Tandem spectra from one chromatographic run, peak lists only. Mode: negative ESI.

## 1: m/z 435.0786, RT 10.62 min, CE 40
abundant, 50-100% | 267.2330
low abundance, 0-10% | 167.0105 / 110.9840 / 78.9578

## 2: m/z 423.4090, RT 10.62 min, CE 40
abundant, 50-100% | 255.2328
low abundance, 0-10% | 256.2360 / 167.0104 / 110.9839 / 78.9578

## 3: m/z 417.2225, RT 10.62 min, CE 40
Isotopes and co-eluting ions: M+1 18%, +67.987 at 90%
abundant, 50-100% | 349.2349 / 281.2487 / 112.9844
less abundant, 10-50% | 219.1732 / 219.1452
low abundance, 0-10% | 212.2133 / 50.9239

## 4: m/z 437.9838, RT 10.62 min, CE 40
abundant, 50-100% | 269.2392 / 268.2362 / 267.2327
less abundant, 10-50% | 78.9578
low abundance, 0-10% | 270.2422 / 169.0147 / 167.0105 / 110.9840

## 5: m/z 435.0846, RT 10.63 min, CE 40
abundant, 50-100% | 267.2329
low abundance, 0-10% | 167.0105 / 110.9840 / 78.9578

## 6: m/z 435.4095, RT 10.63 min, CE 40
abundant, 50-100% | 267.2330
low abundance, 0-10% | 167.0104 / 110.9839 / 78.9578

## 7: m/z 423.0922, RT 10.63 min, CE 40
abundant, 50-100% | 255.2329
less abundant, 10-50% | 78.9578
low abundance, 0-10% | 167.0105 / 110.9840

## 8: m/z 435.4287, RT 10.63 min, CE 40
abundant, 50-100% | 267.2336
low abundance, 0-10% | 268.2361 / 167.0105 / 110.9840 / 78.9578

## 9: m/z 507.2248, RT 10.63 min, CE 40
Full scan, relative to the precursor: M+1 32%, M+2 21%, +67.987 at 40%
abundant, 50-100% | 281.2482
less abundant, 10-50% | 507.2233 / 449.2693 / 268.2367 / 267.2338 / 218.2457 / 218.2063 / 152.9948 / 78.9578
low abundance, 0-10% | 500.4297 / 283.2670 / 282.2502 / 255.2324 / 233.8417 / 224.8772 / 221.7703 / 167.0109 / 110.9837 / 63.9698

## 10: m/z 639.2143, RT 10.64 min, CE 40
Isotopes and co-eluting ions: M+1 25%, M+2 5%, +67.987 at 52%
abundant, 50-100% | 267.2330
less abundant, 10-50% | 503.2391 / 435.2512 / 167.0107 / 112.9845 / 78.9579
low abundance, 0-10% | 268.2363 / 221.2294 / 152.9950 / 110.9842

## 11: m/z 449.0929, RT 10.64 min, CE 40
abundant, 50-100% | 281.2487

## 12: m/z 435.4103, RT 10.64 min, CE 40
abundant, 50-100% | 267.2332
low abundance, 0-10% | 268.2362 / 167.0106 / 110.9840 / 78.9579

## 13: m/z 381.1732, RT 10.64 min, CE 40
abundant, 50-100% | 381.1676 / 152.9948 / 116.9273 / 78.9578
less abundant, 10-50% | 219.8226 / 115.9195 / 99.9245
low abundance, 0-10% | 100.9323 / 96.9683 / 96.9589

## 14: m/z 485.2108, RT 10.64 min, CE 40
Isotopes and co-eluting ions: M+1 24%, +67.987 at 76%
abundant, 50-100% | 349.2344 / 281.2481 / 112.9845
less abundant, 10-50% | 445.7830 / 433.0211 / 391.0127 / 242.7612 / 224.8681 / 191.8166 / 83.0487 / 78.9575

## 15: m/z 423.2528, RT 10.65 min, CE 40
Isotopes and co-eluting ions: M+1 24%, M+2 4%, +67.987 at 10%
abundant, 50-100% | 255.2330
less abundant, 10-50% | 423.2519
low abundance, 0-10% | 256.2362 / 167.0106 / 110.9841 / 78.9578

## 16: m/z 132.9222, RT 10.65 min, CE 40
abundant, 50-100% | 115.9196
less abundant, 10-50% | 132.9223
low abundance, 0-10% | 117.9174 / 116.9195 / 100.9323

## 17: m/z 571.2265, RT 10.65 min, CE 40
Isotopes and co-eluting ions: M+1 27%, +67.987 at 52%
abundant, 50-100% | 267.2328
less abundant, 10-50% | 503.2381 / 435.2514
low abundance, 0-10% | 268.2369 / 217.8437 / 167.0108 / 112.9842 / 110.9840 / 78.9578

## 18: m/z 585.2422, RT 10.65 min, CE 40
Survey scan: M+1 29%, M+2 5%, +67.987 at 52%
abundant, 50-100% | 281.2485
less abundant, 10-50% | 517.2548 / 449.2672
low abundance, 0-10% | 282.2520 / 78.9579

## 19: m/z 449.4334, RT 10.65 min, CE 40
abundant, 50-100% | 281.2488
low abundance, 0-10% | 282.2518

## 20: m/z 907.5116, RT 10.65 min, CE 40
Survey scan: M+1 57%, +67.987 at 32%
abundant, 50-100% | 281.2485 / 267.2328
less abundant, 10-50% | 907.5152 / 449.2672 / 435.2511 / 110.9842 / 78.9578
low abundance, 0-10% | 561.7554 / 185.0215 / 167.0108 / 152.9948

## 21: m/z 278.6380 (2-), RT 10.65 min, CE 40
abundant, 50-100% | 227.2011 / 152.9948 / 78.9578
less abundant, 10-50% | 286.0864 / 259.0002 / 238.9923 / 224.8799 / 224.8575 / 75.0075
low abundance, 0-10% | 379.1082 / 364.2785 / 260.3988 / 231.0077 / 220.7291 / 190.9915 / 115.9201 / 74.2146 / 60.1067 / 54.2298

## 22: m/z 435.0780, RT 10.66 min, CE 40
abundant, 50-100% | 267.2332
low abundance, 0-10% | 167.0107 / 110.9840 / 78.9579

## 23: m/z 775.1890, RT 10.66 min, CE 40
abundant, 50-100% | 267.2326 / 112.9843
less abundant, 10-50% | 503.2402 / 435.2485 / 205.1590 / 167.0110 / 78.9579
low abundance, 0-10% | 702.6266 / 694.8231 / 553.3302 / 511.2722 / 378.4155 / 339.7435 / 180.9732 / 152.9959 / 110.9843 / 104.8566 / 77.0695

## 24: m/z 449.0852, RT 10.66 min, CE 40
abundant, 50-100% | 281.2487

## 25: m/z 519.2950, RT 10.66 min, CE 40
abundant, 50-100% | 451.2734 / 283.2550 / 282.2511 / 281.2478 / 267.2330 / 78.9578
less abundant, 10-50% | 268.2361 / 254.2213 / 167.0096 / 152.9946 / 134.0457 / 110.9839 / 110.9753
low abundance, 0-10% | 449.2685 / 387.1632 / 255.2319 / 164.9259 / 52.9446

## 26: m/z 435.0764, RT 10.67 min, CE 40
abundant, 50-100% | 267.2332
low abundance, 0-10% | 167.0105 / 110.9841 / 78.9579

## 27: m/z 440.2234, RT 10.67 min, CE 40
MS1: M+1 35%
abundant, 50-100% | 440.2222 / 99.9246
less abundant, 10-50% | 283.2646 / 220.9838 / 155.9513 / 115.9195
low abundance, 0-10% | 323.6706 / 284.2669 / 226.0966 / 220.9583 / 116.9266 / 100.9323 / 77.0918

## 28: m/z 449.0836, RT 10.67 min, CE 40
abundant, 50-100% | 281.2486

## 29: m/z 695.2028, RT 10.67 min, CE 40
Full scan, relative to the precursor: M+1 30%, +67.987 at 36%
abundant, 50-100% | 255.2324 / 217.8183
less abundant, 10-50% | 491.2397 / 423.2491 / 217.8453 / 167.0106 / 112.9843 / 78.9579
low abundance, 0-10% | 666.8097 / 593.4433 / 520.9601 / 169.9085 / 69.0639

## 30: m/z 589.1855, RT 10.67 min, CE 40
abundant, 50-100% | 112.9844
less abundant, 10-50% | 316.9475 / 248.9601 / 180.9721
low abundance, 0-10% | 130.9428 / 116.9272 / 115.9193

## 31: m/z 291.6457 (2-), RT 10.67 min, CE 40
abundant, 50-100% | 253.2170 / 152.9948
less abundant, 10-50% | 267.2334 / 222.9608 / 219.7735 / 219.7481 / 186.9982 / 166.9911 / 154.9729 / 112.9843 / 86.9850 / 78.9578
low abundance, 0-10% | 522.4492 / 311.6974 / 303.4575 / 286.0856 / 263.7913 / 250.9928 / 230.9872 / 200.3485 / 184.7403 / 135.9694 / 81.8559 / 61.7937

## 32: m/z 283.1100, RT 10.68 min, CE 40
abundant, 50-100% | 283.1102
less abundant, 10-50% | 267.0787
low abundance, 0-10% | 268.0858 / 242.9879 / 218.1952 / 218.1685 / 194.9855

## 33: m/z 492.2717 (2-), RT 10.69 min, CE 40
abundant, 50-100% | 492.2759 / 424.2536 / 295.2638 / 267.2328 / 256.2362 / 227.2011
less abundant, 10-50% | 255.2325 / 217.7720 / 152.9945 / 78.9578
low abundance, 0-10% | 295.2991 / 196.0378 / 167.0107 / 110.9841

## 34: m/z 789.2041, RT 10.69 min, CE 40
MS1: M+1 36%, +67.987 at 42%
abundant, 50-100% | 281.2485 / 112.9844
less abundant, 10-50% | 585.2430 / 517.2543 / 449.2662 / 78.9580
low abundance, 0-10% | 692.4484 / 387.3925 / 282.2542 / 277.2781 / 268.8750 / 248.9629 / 192.9766 / 64.0418

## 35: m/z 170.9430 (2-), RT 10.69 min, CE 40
abundant, 50-100% | 217.9693 / 102.9556
less abundant, 10-50% | 142.9918 / 127.0754 / 110.9749 / 104.9946 / 92.9948
low abundance, 0-10% | 303.4654 / 273.8483 / 200.3576 / 108.9101 / 103.0394 / 51.0049

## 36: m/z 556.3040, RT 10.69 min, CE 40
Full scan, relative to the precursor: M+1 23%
abundant, 50-100% | 267.2328
less abundant, 10-50% | 556.3033 / 421.2363 / 253.2172 / 218.7617 / 217.9722 / 217.9330 / 152.9950 / 78.9580
low abundance, 0-10% | 284.9321 / 241.9362 / 218.0643 / 218.0335 / 218.0051 / 75.9456

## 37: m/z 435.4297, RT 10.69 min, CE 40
abundant, 50-100% | 267.2332
low abundance, 0-10% | 268.2364 / 167.0106 / 110.9840 / 78.9578

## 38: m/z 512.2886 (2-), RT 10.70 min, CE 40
abundant, 50-100% | 267.2329
less abundant, 10-50% | 757.3472 / 512.2878 / 152.9948 / 78.9578
low abundance, 0-10% | 603.3416 / 268.2367 / 218.3359

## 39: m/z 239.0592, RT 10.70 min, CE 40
abundant, 50-100% | 223.0279
less abundant, 10-50% | 102.9556
low abundance, 0-10% | 224.0284 / 218.0984 / 218.0719 / 91.0209 / 74.9895

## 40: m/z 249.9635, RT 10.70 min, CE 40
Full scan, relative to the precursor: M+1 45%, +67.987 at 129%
abundant, 50-100% | 113.9876 / 112.9844
less abundant, 10-50% | 79.9563
low abundance, 0-10% | 169.9247 / 122.8788 / 114.9887

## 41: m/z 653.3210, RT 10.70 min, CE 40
abundant, 50-100% | 281.2484
less abundant, 10-50% | 517.2543 / 449.2667 / 267.2331 / 152.9951 / 112.9843 / 78.9579
low abundance, 0-10% | 653.3196 / 282.2520

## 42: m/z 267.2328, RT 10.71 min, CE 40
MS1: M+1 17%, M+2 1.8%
abundant, 50-100% | 267.2333
low abundance, 0-10% | 217.9714 / 217.9449 / 130.9431 / 115.9195

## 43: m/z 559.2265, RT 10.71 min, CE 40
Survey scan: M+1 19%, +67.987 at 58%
abundant, 50-100% | 423.2518 / 255.2329
less abundant, 10-50% | 491.2406 / 267.2331 / 152.9950 / 78.9576
low abundance, 0-10% | 308.3396 / 167.0108 / 112.9843 / 110.9839

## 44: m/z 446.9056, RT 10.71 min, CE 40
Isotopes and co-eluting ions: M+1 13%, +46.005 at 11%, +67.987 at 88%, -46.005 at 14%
abundant, 50-100% | 174.9553
less abundant, 10-50% | 242.9425 / 218.7479 / 146.9598
low abundance, 0-10% | 279.2338 / 218.7672 / 118.9645 / 78.9575

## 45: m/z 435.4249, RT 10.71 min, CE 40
abundant, 50-100% | 267.2331
low abundance, 0-10% | 268.2362 / 167.0105 / 110.9840 / 78.9578

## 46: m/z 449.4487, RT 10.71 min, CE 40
abundant, 50-100% | 281.2486
low abundance, 0-10% | 282.2518

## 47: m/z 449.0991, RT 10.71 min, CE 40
abundant, 50-100% | 281.2486

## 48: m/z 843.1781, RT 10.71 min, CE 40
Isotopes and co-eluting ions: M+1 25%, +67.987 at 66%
abundant, 50-100% | 503.2384 / 267.2330 / 112.9843
less abundant, 10-50% | 435.2534 / 248.9597 / 224.8526 / 180.9725 / 78.9579
low abundance, 0-10% | 423.2874 / 346.0746 / 167.0108 / 156.0554 / 91.0593

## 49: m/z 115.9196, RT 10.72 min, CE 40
abundant, 50-100% | 115.9196
less abundant, 10-50% | 99.9246
low abundance, 0-10% | 100.9247

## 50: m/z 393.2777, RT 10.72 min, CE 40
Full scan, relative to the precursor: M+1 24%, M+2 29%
abundant, 50-100% | 225.1854
less abundant, 10-50% | 352.9835 / 325.1847 / 227.8087 / 219.1423 / 219.1092 / 218.7711 / 218.7481 / 188.9005 / 144.9430 / 130.9436
low abundance, 0-10% | 64.9549

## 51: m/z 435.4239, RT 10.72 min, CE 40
abundant, 50-100% | 267.2332
low abundance, 0-10% | 268.2362 / 167.0106 / 110.9840 / 78.9578

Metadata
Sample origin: Edwardsiella tarda
Mass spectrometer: Agilent 6470A
This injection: treatment: control (no arginine); material: Bacterial cells; time: 5 h; medium: M9 minimal medium; strain: ATCC 15947; chromatography: Normal phase; Agilent ZORBAX Eclipse Plus C18 (100 x 2.1 mm, 3.5 µm)
Title: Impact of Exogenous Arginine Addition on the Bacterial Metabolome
